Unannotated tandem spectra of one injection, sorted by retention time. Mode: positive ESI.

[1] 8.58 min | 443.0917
mz,intensity
171.0291,3
183.0914,100
184.0944,12
199.0243,34
200.0275,3
211.9958,20
213.0019,6
214.0102,4
227.0192,23
245.9832,14
261.0068,72
262.0096,9
263.0026,5
443.0909,15

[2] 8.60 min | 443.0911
mz,intensity
171.0287,4
183.0915,100
184.0951,10
199.0244,37
200.0275,4
211.9958,21
213.0033,6
214.0115,4
227.0193,23
245.9836,16
261.0068,75
262.0096,10
263.0029,6
443.0907,16

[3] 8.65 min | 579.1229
mz,intensity
181.0862,11
232.0985,3
363.0403,8
364.0404,2
483.1171,3
484.1233,4
499.1469,19
500.1489,5
502.0823,3
517.1034,92
518.1049,28
519.1011,13
532.1254,9
579.1219,100

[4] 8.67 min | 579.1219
mz,intensity
181.0854,11
363.0413,8
483.1150,3
499.1477,19
500.1475,4
517.1041,83
518.1052,21
519.1019,12
532.1239,8
579.1215,100

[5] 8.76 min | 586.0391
mz,intensity
245.0352,10
246.0439,4
247.0517,5
262.0380,8
265.0074,12
277.0092,16
280.0316,55
281.0370,6
292.0317,100
293.0340,18
294.0300,7
310.0420,20
586.0345,4

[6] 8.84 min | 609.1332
mz,intensity
181.0862,39
361.0242,11
485.1323,21
486.1362,5
503.0870,28
504.0905,8
517.1003,7
518.1129,11
533.0982,24
609.1321,100

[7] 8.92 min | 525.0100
mz,intensity
240.0150,76
241.0158,6
255.9924,51
256.9962,7
270.0065,6
434.9949,19
467.9735,9
482.9982,36
484.0029,6
484.9969,5
525.0088,100

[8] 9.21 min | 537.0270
mz,intensity
221.0486,5
240.0141,100
241.0177,11
254.0305,23
264.0143,7
282.0249,4
310.0176,5
479.9908,5
495.0158,53
496.0191,11
497.0113,8
537.0255,28

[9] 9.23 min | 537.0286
mz,intensity
236.0210,4
240.0148,100
241.0164,8
242.0089,7
254.0315,15
264.0131,6
280.0327,20
282.0280,6
310.0222,6
495.0171,51
496.0205,10
497.0105,8
537.0264,26

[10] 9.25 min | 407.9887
mz,intensity
106.9983,74
255.9921,41
267.9906,9
283.9872,17
299.9638,48
300.9670,7
301.9969,22
327.9589,17
342.9828,6
345.9700,22
359.9851,8
360.9930,100
361.9957,19
362.9891,11

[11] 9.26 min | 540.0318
mz,intensity
240.0148,6
242.0142,3
246.0440,3
265.0090,17
266.0093,3
280.0319,100
281.0337,11
282.0286,6
540.0319,24

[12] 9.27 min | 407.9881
mz,intensity
106.9984,68
255.9913,38
267.9923,10
283.9868,25
299.9640,51
301.9599,6
301.9972,20
314.9872,10
327.9590,17
345.9691,19
359.9847,8
360.9926,100
361.9966,16
362.9894,13

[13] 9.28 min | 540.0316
mz,intensity
240.0123,5
265.0086,15
280.0319,100
281.0343,10
282.0281,8
540.0320,22

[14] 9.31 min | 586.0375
mz,intensity
245.0396,4
249.0267,4
262.0383,5
265.0089,16
277.0078,14
280.0321,54
281.0356,6
282.0287,4
292.0316,100
293.0337,15
294.0288,7
310.0422,8
586.0371,7

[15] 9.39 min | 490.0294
mz,intensity
199.0250,54
200.0278,5
211.9961,26
213.0041,8
215.0076,10
227.0191,40
228.0248,6
230.0305,100
231.0349,7
232.0270,5
245.9842,21
261.0077,62
262.0103,7
490.0316,48

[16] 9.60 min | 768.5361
mz,intensity
376.2588,44
377.2617,10
393.2850,16
394.2863,4
395.2328,4
398.2406,100
404.2389,2
582.8568,3

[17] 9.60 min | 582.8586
mz,intensity
376.2586,4
395.2321,100
395.7346,44
396.2363,14
404.2379,44
404.7391,22
405.2413,7
582.8580,71

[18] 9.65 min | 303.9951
mz,intensity
179.9957,10
195.9890,5
207.9884,10
208.9965,13
211.0127,34
212.0183,6
223.0121,63
224.0159,8
240.9701,18
255.9925,100
256.9958,13
257.9878,11
303.9969,24

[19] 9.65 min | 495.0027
mz,intensity
237.0024,11
280.9914,100
281.9949,11
282.9880,4
495.0024,76

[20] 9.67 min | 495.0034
mz,intensity
237.0031,9
280.9913,100
281.9924,11
282.9914,5
495.0041,73

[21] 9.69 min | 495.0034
mz,intensity
215.0197,3
237.0025,9
280.9916,100
281.9939,12
282.9906,5
495.0042,77

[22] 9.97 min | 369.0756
mz,intensity
121.0756,7
122.0836,14
123.0909,18
273.0694,6
274.0761,7
289.0999,24
305.0769,11
307.0566,31
308.0594,5
321.0709,8
322.0793,16
339.0277,4
367.2633,4
369.0748,100

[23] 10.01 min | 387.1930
mz,intensity
83.0494,12
101.0596,4
147.1169,4
175.0153,100
176.0203,5
193.0259,3
227.0462,6
231.0793,3
275.0670,6
331.1298,76
332.1338,11
387.1926,59

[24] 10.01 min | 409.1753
mz,intensity
106.9984,100
108.9944,9
222.0034,20
255.9915,48
280.9993,14
282.0071,20
299.9639,27
301.9977,20
313.9791,24
314.9861,11
359.9850,50
360.9917,40
361.9843,15
409.1746,99

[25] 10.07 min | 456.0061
mz,intensity
149.0467,4
167.0586,4
374.0148,10
374.9659,4
375.9761,5
391.9732,5
393.9868,12
407.9501,4
408.0012,10
409.9999,9
425.9587,14
437.9933,4
454.1756,7
456.0059,100

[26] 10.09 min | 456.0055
mz,intensity
360.9916,5
361.9955,6
363.0068,6
374.0143,5
388.9842,6
389.9914,5
393.9877,8
408.0036,5
410.0009,19
425.9614,6
454.1784,6
456.0058,100

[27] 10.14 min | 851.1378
mz,intensity
437.1935,100
438.1968,25
439.2001,3
499.1474,2
517.1037,9
518.1066,3
532.1271,8
533.1285,2
851.1387,12

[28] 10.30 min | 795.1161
mz,intensity
229.0344,2
256.9759,3
276.9483,100
277.9503,13
278.9447,15
290.9649,2
291.1470,4
410.9852,5
504.9761,6
795.1130,27

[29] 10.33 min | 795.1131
mz,intensity
229.0352,2
256.9757,2
276.9485,100
277.9510,11
278.9440,15
291.1449,5
382.1483,2
410.9854,3
504.9778,5
795.1140,32

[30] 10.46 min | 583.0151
mz,intensity
221.0503,5
240.0151,100
241.0180,12
242.0117,8
254.0307,22
282.0251,9
356.0058,5
541.0061,39
542.0098,10
543.0006,6
583.0153,36

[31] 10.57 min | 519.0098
mz,intensity
199.0252,23
211.9959,12
213.0049,5
227.0194,15
245.9833,11
261.0070,100
262.0099,12
263.0027,9
409.9777,8
424.9984,4
471.0076,13

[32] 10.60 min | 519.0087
mz,intensity
199.0246,26
200.0272,2
211.9961,13
213.0041,4
227.0196,19
245.9831,10
261.0070,100
262.0092,12
263.0035,9
378.0057,3
409.9766,10
424.9994,4
452.9953,3
471.0055,11

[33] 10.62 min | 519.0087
mz,intensity
199.0248,30
211.9960,13
213.0021,4
214.0114,3
227.0192,17
245.9849,9
261.0071,100
262.0098,10
263.0035,9
331.0118,4
378.0042,3
409.9775,8
452.9951,4
471.0046,12

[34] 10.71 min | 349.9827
mz,intensity
106.9982,54
228.9677,13
236.0206,7
243.9919,100
244.9934,10
245.9889,12
286.9548,4
287.9638,53
288.9637,6
289.9608,5
301.9789,19
302.9866,77
303.9872,13
304.9824,10

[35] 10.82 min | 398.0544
mz,intensity
123.0257,2
171.0297,4
199.0245,32
200.0274,3
211.9959,20
213.0023,6
214.0109,4
227.0194,22
228.0210,2
230.9594,3
245.9837,13
261.0069,100
262.0097,12
263.0035,7

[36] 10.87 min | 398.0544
mz,intensity
123.0264,2
171.0297,4
199.0246,31
200.0278,3
211.9962,20
213.0027,6
214.0113,4
227.0196,21
228.0228,2
230.9606,2
245.9840,15
261.0073,100
262.0103,12
263.0035,7

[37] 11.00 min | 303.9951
mz,intensity
179.9931,6
180.9999,6
207.9882,8
208.9965,10
210.0026,7
223.0106,5
230.0100,5
239.9594,5
240.9690,20
241.9752,36
255.9923,19
256.9996,57
258.0021,10
303.9950,100

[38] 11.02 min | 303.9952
mz,intensity
179.9936,8
181.0015,9
207.9892,10
208.9971,17
210.0031,7
239.9606,8
240.9691,34
241.9766,40
242.9781,6
255.9928,28
256.9998,70
258.0027,9
258.9972,8
303.9960,100

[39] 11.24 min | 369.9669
mz,intensity
369.9668,100

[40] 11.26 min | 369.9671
mz,intensity
115.0866,3
369.9671,100

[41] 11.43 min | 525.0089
mz,intensity
224.9893,5
240.0144,100
241.0168,9
242.0109,7
254.0311,16
298.0023,7
482.9992,47
484.0004,14
484.9959,7
525.0099,21

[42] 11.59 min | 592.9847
mz,intensity
253.9772,4
268.9996,11
287.9632,10
296.9955,18
301.9772,4
302.9873,96
303.9903,12
304.9825,11
313.9969,4
315.0050,100
316.0075,16
317.0017,10

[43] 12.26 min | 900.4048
mz,intensity
181.0860,14
232.0963,4
300.0291,9
363.0412,6
531.1198,45
532.1212,10
900.4036,100

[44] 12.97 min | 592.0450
mz,intensity
199.0239,23
200.0264,2
211.9946,8
213.0017,4
214.0107,3
227.0183,24
228.0219,3
245.9831,10
261.0063,100
262.0082,10
263.0026,10

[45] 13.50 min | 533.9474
mz,intensity
405.9696,27
406.9735,7
422.0020,8
438.9499,8
439.9563,9
456.9077,8
457.9146,15
471.9310,100
472.9335,21
473.9254,19
486.9534,33
487.9596,75
488.9582,18
533.9492,54

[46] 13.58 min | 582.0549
mz,intensity
199.0235,25
211.9957,10
213.0055,4
227.0184,25
245.9839,11
261.0067,100
262.0096,9
263.0037,9

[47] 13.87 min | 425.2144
mz,intensity
365.1946,4
425.2128,100

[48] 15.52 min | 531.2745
mz,intensity
119.0853,100
120.0882,13
133.0649,13
263.1290,5
531.2706,6

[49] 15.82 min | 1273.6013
mz,intensity
581.2421,13
582.2452,4
637.3048,100
638.3080,33
639.3119,6
1273.6007,36

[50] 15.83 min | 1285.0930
mz,intensity
581.2429,10
637.3049,100
638.3085,36
639.3106,8
659.2873,56
660.2910,20
661.2910,4
966.4455,8
966.9445,7
967.4466,6
1273.6002,37
1274.6024,29
1275.6049,11
1285.0911,19

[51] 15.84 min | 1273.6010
mz,intensity
581.2416,15
582.2471,4
637.3046,100
638.3085,35
639.3114,7
1273.6010,46

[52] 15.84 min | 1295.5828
mz,intensity
637.3047,10
638.3092,5
659.2867,100
659.7869,4
660.2902,35
661.2932,6
974.9479,3
977.4342,13
977.9350,14
978.4363,8
978.9368,3
1293.0841,6
1293.5892,8
1295.5819,33

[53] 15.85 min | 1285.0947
mz,intensity
581.2391,10
637.3041,100
638.3080,43
643.2922,8
659.2865,82
660.2925,32
966.4385,13
966.9438,13
969.4363,12
969.9419,9
1273.6027,47
1274.5990,33
1275.6133,12
1285.0912,33

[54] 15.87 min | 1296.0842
mz,intensity
637.3040,6
638.3065,3
659.2853,100
659.7874,3
660.2883,35
661.2917,8
977.4326,14
977.9348,14
978.4359,9
978.9374,3
1293.0868,2
1293.5959,4
1294.1003,3
1296.0829,26

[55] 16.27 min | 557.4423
mz,intensity
85.1013,9
112.0279,25
131.0012,15
223.0490,33
245.1589,77
254.1658,12
323.2257,29
341.2380,18
341.3045,10
378.2888,100
378.7908,36
379.2943,14
415.2745,24
557.4424,70

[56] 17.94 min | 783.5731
mz,intensity
281.1719,2
301.1409,7
393.2972,100
394.3013,23
395.3001,3
413.2664,51
414.2699,12

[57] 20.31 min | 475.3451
mz,intensity
136.9549,12
150.9704,23
152.9494,14
166.9652,10
193.0173,100
194.0190,17
207.0340,8
209.0128,17
211.0285,14
249.0803,41
265.0753,11
267.0906,15
283.0862,8
475.3458,69

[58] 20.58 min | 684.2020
mz,intensity
73.0469,100
147.0664,58
149.0453,42
207.0335,37
221.0848,72
225.0436,37
239.0959,26
266.9995,36
281.0523,27
341.0186,69
355.0707,42
359.0289,56
429.0898,44
684.2043,74

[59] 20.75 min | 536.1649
mz,intensity
73.0470,29
147.0659,54
149.0451,33
221.0845,14
281.0517,100
282.0524,23
283.0483,12
299.0625,58
300.0639,12
326.9663,16
344.9774,10
503.1080,25
519.1390,15
536.1663,14

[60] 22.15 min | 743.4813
mz,intensity
81.0702,4
95.0866,3
109.1017,3
135.1173,2
176.9928,4
195.0041,100
196.0063,5
549.4905,4
743.4856,47

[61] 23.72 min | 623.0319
mz,intensity
125.9920,15
269.9328,17
289.9442,16
331.9518,18
351.9591,16
393.9721,34
413.9773,23
415.9703,17
455.9873,33
475.9939,33
477.9890,44
540.0063,82
558.0181,26
623.0308,100

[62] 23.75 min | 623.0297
mz,intensity
125.9916,12
289.9428,15
331.9535,21
393.9710,44
413.9741,18
415.9711,17
455.9887,31
475.9938,25
477.9881,50
540.0058,71
558.0144,32
623.0312,100

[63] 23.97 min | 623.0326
mz,intensity
125.9916,14
331.9540,23
351.9586,21
393.9717,44
413.9764,21
415.9740,20
455.9886,38
475.9917,23
477.9897,49
540.0074,83
558.0156,37
623.0327,100

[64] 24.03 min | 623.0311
mz,intensity
291.9379,15
331.9546,21
351.9586,14
393.9717,32
413.9740,28
415.9742,20
455.9877,25
475.9921,38
477.9916,44
540.0063,75
558.0189,38
623.0298,100

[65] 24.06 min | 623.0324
mz,intensity
125.9916,16
289.9413,27
331.9520,34
393.9684,55
413.9753,34
415.9716,29
455.9875,44
475.9909,43
477.9896,45
540.0045,93
558.0184,33
623.0306,100

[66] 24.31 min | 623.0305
mz,intensity
331.9544,22
393.9713,40
413.9748,20
455.9897,22
475.9936,40
477.9936,38
540.0058,84
558.0179,24
623.0313,100

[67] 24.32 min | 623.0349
mz,intensity
331.9552,30
393.9719,50
413.9751,24
415.9729,26
455.9873,36
475.9958,37
477.9894,46
540.0065,100
558.0151,33
623.0336,86

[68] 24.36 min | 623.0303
mz,intensity
289.9424,15
351.9592,18
393.9686,29
413.9763,26
415.9713,26
455.9862,23
475.9945,27
477.9901,45
540.0070,91
623.0325,100

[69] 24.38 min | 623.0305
mz,intensity
289.9416,24
331.9513,37
393.9691,37
413.9758,26
415.9741,27
475.9916,30
477.9892,51
540.0079,100
558.0143,35
623.0314,95

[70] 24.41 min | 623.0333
mz,intensity
331.9547,35
393.9709,37
455.9883,23
475.9959,42
477.9907,47
540.0076,77
558.0168,34
623.0309,100

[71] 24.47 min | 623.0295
mz,intensity
331.9528,34
351.9596,26
393.9707,49
413.9779,26
455.9867,33
475.9932,39
477.9901,46
540.0058,98
558.0177,32
623.0287,100

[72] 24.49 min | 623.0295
mz,intensity
331.9572,24
351.9628,22
393.9689,47
475.9932,22
477.9886,37
540.0046,78
558.0167,29
623.0310,100

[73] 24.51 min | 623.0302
mz,intensity
269.9358,15
289.9427,16
331.9550,21
351.9629,23
393.9687,41
413.9759,20
455.9892,30
475.9937,27
477.9920,32
540.0045,66
558.0191,24
623.0294,100

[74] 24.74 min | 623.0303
mz,intensity
331.9545,24
393.9700,32
413.9780,23
475.9883,26
477.9910,34
540.0044,100
623.0306,76

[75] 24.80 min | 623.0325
mz,intensity
331.9548,19
393.9713,25
475.9936,25
477.9891,35
540.0069,64
558.0165,23
623.0301,100

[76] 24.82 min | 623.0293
mz,intensity
125.9919,26
331.9559,33
393.9723,52
413.9776,43
415.9735,30
455.9874,34
475.9964,53
477.9921,41
540.0060,98
623.0336,100

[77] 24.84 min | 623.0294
mz,intensity
331.9532,28
393.9720,44
413.9756,25
455.9851,33
475.9952,36
477.9878,45
540.0049,74
558.0195,29
623.0309,100

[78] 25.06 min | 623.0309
mz,intensity
331.9553,40
393.9688,40
413.9759,23
415.9753,30
455.9849,30
475.9968,33
477.9879,38
540.0047,91
558.0199,48
623.0294,100

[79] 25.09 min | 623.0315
mz,intensity
331.9532,20
393.9710,27
413.9763,23
415.9727,20
475.9933,25
477.9911,43
540.0072,76
558.0165,29
623.0331,100

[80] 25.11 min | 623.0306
mz,intensity
331.9553,37
393.9696,43
455.9877,35
477.9890,46
540.0060,76
558.0123,31
623.0327,100

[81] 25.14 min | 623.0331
mz,intensity
125.9914,16
289.9421,23
331.9551,19
351.9608,16
393.9717,39
415.9715,22
455.9863,21
475.9944,26
477.9912,34
540.0070,78
558.0201,31
623.0322,100

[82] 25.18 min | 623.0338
mz,intensity
331.9546,29
393.9715,43
475.9945,30
477.9913,54
540.0059,85
558.0147,35
623.0319,100

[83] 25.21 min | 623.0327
mz,intensity
331.9545,28
393.9727,38
413.9762,17
415.9736,18
455.9891,25
475.9938,30
477.9894,39
540.0062,89
558.0137,24
623.0304,100

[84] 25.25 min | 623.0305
mz,intensity
289.9442,18
393.9716,36
455.9869,20
475.9966,26
477.9893,34
540.0061,75
558.0159,26
623.0309,100

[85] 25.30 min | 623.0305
mz,intensity
289.9408,20
331.9537,19
393.9697,42
415.9724,22
455.9864,22
475.9907,26
477.9863,43
540.0032,66
558.0150,31
623.0320,100

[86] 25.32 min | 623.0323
mz,intensity
289.9419,20
331.9548,24
393.9717,32
413.9778,22
415.9747,25
455.9878,34
475.9942,32
477.9887,36
540.0057,74
558.0186,33
623.0286,100

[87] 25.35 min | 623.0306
mz,intensity
331.9541,31
393.9718,43
413.9771,30
455.9871,28
475.9930,42
477.9876,29
540.0040,93
558.0156,22
623.0321,100

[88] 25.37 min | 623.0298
mz,intensity
331.9555,24
393.9716,34
413.9754,31
415.9748,25
455.9892,25
475.9923,19
477.9885,32
540.0066,78
558.0166,31
623.0304,100

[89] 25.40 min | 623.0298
mz,intensity
393.9698,37
413.9751,27
455.9877,24
475.9949,24
477.9874,31
540.0046,76
558.0151,26
623.0334,100

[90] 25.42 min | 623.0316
mz,intensity
331.9525,22
393.9696,33
415.9712,25
455.9895,21
475.9951,24
477.9918,43
540.0090,90
623.0312,100

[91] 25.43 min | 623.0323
mz,intensity
269.9361,20
331.9525,37
351.9616,28
393.9710,49
413.9762,40
455.9869,43
475.9904,23
477.9870,36
540.0049,100
558.0178,35
623.0314,80

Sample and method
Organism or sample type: Burkholderia
Instrument: impact
Strain: Burkholderia cenocepacia J2315
Time: 24 h
Extract: ethyl acetate
Medium: LB
Title: Burkholderia trimethoprim LB
